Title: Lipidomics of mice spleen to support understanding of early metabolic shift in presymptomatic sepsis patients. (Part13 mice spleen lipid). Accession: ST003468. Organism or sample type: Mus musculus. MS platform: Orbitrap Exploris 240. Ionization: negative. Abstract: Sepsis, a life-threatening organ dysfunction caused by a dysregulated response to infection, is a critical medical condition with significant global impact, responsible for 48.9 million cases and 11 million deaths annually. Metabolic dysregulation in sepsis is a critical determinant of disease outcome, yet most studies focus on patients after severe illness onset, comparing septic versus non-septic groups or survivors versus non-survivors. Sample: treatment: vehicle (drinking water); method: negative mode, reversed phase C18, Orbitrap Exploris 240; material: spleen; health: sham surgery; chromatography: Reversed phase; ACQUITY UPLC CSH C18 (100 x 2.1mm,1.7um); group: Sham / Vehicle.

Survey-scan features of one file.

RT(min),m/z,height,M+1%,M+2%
14.47,514.893,2.3e5,-,-
14.47,508.876,2.0e5,-,-
14.47,1341.259,1.8e5,63,-
14.47,232.915,1.5e5,-,-
14.47,650.868,1.2e5,-,-
14.48,1479.202,7.2e5,72,-
14.48,1498.239,1.2e5,-,-
14.48,873.706,1.0e5,53,-
14.49,710.613,1.2e5,-,-
14.50,1373.168,1.1e5,-,-
14.53,1382.110,1.5e5,109,107
14.53,1374.083,1.2e5,50,50
14.54,1285.194,4.6e5,84,62
14.54,1361.209,4.5e5,119,-
14.54,207.837,1.5e5,-,-
14.54,261.892,1.3e5,-,-
14.54,215.868,1.0e5,-,-
14.54,502.138,9.9e4,-,-
14.56,1312.202,3.7e5,65,42
14.56,1283.194,3.0e5,107,-
14.56,219.845,1.9e5,-,-
14.56,221.842,1.4e5,-,-
14.56,205.840,1.3e5,-,-
14.56,762.622,1.1e5,-,-
14.56,1427.161,9.9e4,-,-
14.57,694.635,8.2e5,46,15
14.57,684.607,2.7e5,64,39
14.57,711.625,2.3e5,44,-
14.57,1453.262,1.3e5,-,-
14.58,1366.202,2.4e5,-,-
14.58,1116.213,1.2e5,-,-
14.59,1331.306,6.5e5,108,106
14.59,1233.257,5.8e5,103,-
14.59,668.620,1.3e5,50,-
14.59,1163.163,1.3e5,48,-
14.60,1340.190,4.9e5,116,-
14.60,1350.233,3.1e5,115,-
14.60,1332.172,3.1e5,81,108
14.60,1330.170,1.8e5,111,-
14.61,1098.202,3.9e5,-,-
14.61,1301.244,2.8e5,125,-
14.61,748.402,2.0e5,39,-
14.61,1027.161,1.6e5,58,43
14.62,1097.201,3.4e5,-,-
14.62,1100.200,2.7e5,61,29
14.62,1225.226,2.7e5,82,58
14.62,1223.228,1.8e5,111,-
14.62,1026.162,1.6e5,-,-
14.62,1306.219,1.1e5,-,-
14.62,341.049,1.0e5,-,-
14.62,1324.142,1.0e5,-,-
14.63,706.636,1.0e5,47,-
14.65,697.610,1.8e5,47,-
14.66,378.918,3.9e5,-,-
14.66,670.591,3.3e5,46,30
14.66,712.646,1.1e5,-,-
14.68,224.027,7.3e5,10,-
14.68,225.025,7.1e5,-,-
14.68,297.047,6.8e5,-,-
14.68,1293.225,5.2e5,105,-
14.68,1175.290,3.9e5,51,39
14.68,240.059,3.1e5,-,-
14.68,1173.288,2.7e5,109,-
14.68,241.057,2.7e5,-,-
14.68,1496.364,2.3e5,77,65
14.68,1482.343,2.0e5,138,-
14.68,298.047,2.0e5,-,-
14.68,1099.271,1.1e5,95,54
14.68,1248.307,1.0e5,74,77
14.69,1400.235,7.3e5,69,-
14.69,203.087,3.0e5,-,-
14.69,1311.198,2.8e5,-,-
14.69,1403.235,2.3e5,-,-
14.69,1222.130,2.2e5,-,-
14.69,387.097,2.1e5,39,-
14.69,1237.147,1.2e5,-,-
14.69,877.216,1.2e5,59,46
14.69,890.685,1.2e5,66,-
14.69,951.235,1.2e5,75,62
14.69,1235.152,1.2e5,-,-
14.69,203.074,1.1e5,-,-
14.70,1219.134,8.0e5,75,-
14.70,1217.134,6.0e5,-,-
14.70,368.889,1.4e5,-,-
14.71,743.139,4.3e5,-,-
14.71,744.139,3.4e5,76,37
14.73,1454.261,1.3e5,63,51
14.74,1298.173,1.8e5,81,57
14.74,1451.262,1.3e5,101,-
14.74,1429.119,1.0e5,-,-
14.75,1434.214,1.1e5,129,109
14.77,1397.237,6.6e5,120,-
14.77,713.575,4.4e5,51,16
14.77,784.403,3.1e5,35,104
14.77,1402.234,3.0e5,-,-
14.77,794.432,2.0e5,62,67
14.77,219.845,1.9e5,-,-
14.77,781.562,1.7e5,41,-
14.77,493.242,1.4e5,37,-
14.77,299.002,1.4e5,-,-
